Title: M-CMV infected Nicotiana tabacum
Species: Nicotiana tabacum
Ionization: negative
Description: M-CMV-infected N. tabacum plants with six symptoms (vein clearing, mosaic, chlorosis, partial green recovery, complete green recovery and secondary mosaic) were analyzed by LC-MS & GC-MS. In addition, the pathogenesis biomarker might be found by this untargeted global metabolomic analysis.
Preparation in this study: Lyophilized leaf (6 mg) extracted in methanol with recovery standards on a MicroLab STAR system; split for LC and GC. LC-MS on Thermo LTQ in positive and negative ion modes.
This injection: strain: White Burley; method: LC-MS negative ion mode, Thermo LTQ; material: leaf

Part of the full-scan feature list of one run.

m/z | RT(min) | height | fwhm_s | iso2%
711.1 | 0.64 | 5.0e3 | 4 | -
636.0 | 0.64 | 4.9e3 | 6 | -
684.6 | 0.64 | 4.8e3 | 3 | -
683.0 | 0.64 | 4.7e3 | 2 | -
176.0 | 0.64 | 4.5e3 | 3 | -
652.7 | 0.64 | 4.5e3 | 2 | -
824.6 | 0.64 | 4.4e3 | 2 | -
679.9 | 0.64 | 4.4e3 | 5 | -
787.7 | 0.64 | 4.3e3 | 2 | -
825.8 | 0.64 | 4.3e3 | 2 | -
794.7 | 0.64 | 4.2e3 | 2 | -
788.8 | 0.64 | 3.9e3 | 4 | -
692.9 | 0.64 | 3.8e3 | 2 | -
758.7 | 0.64 | 3.7e3 | 5 | -
780.8 | 0.64 | 3.7e3 | 3 | -
901.8 | 0.64 | 3.7e3 | 2 | -
639.9 | 0.64 | 3.7e3 | 2 | -
878.6 | 0.64 | 3.7e3 | 6 | -
731.1 | 0.64 | 3.6e3 | 3 | -
791.8 | 0.64 | 3.5e3 | 4 | -
753.5 | 0.64 | 3.4e3 | 3 | -
598.0 | 0.64 | 3.4e3 | 6 | -
537.0 | 0.64 | 3.3e3 | 4 | -
757.6 | 0.64 | 3.2e3 | 3 | -
564.0 | 0.64 | 3.2e3 | 5 | -
766.9 | 0.64 | 3.0e3 | 3 | -
368.9 | 0.64 | 2.9e3 | 3 | -
575.9 | 0.64 | 2.9e3 | 3 | -
937.5 | 0.64 | 2.9e3 | 4 | -
521.0 | 0.64 | 2.9e3 | 2 | -
494.2 | 0.64 | 2.9e3 | 4 | -
912.4 | 0.64 | 2.5e3 | 3 | -
583.0 | 0.64 | 2.4e3 | 3 | -
578.9 | 0.64 | 2.3e3 | 2 | -
743.7 | 0.65 | 5.9e3 | 2 | -
602.7 | 0.65 | 5.8e3 | 3 | -
642.8 | 0.65 | 5.7e3 | 2 | -
634.7 | 0.65 | 5.7e3 | 2 | -
772.8 | 0.65 | 5.6e3 | 2 | -
449.0 | 0.65 | 5.6e3 | 4 | -
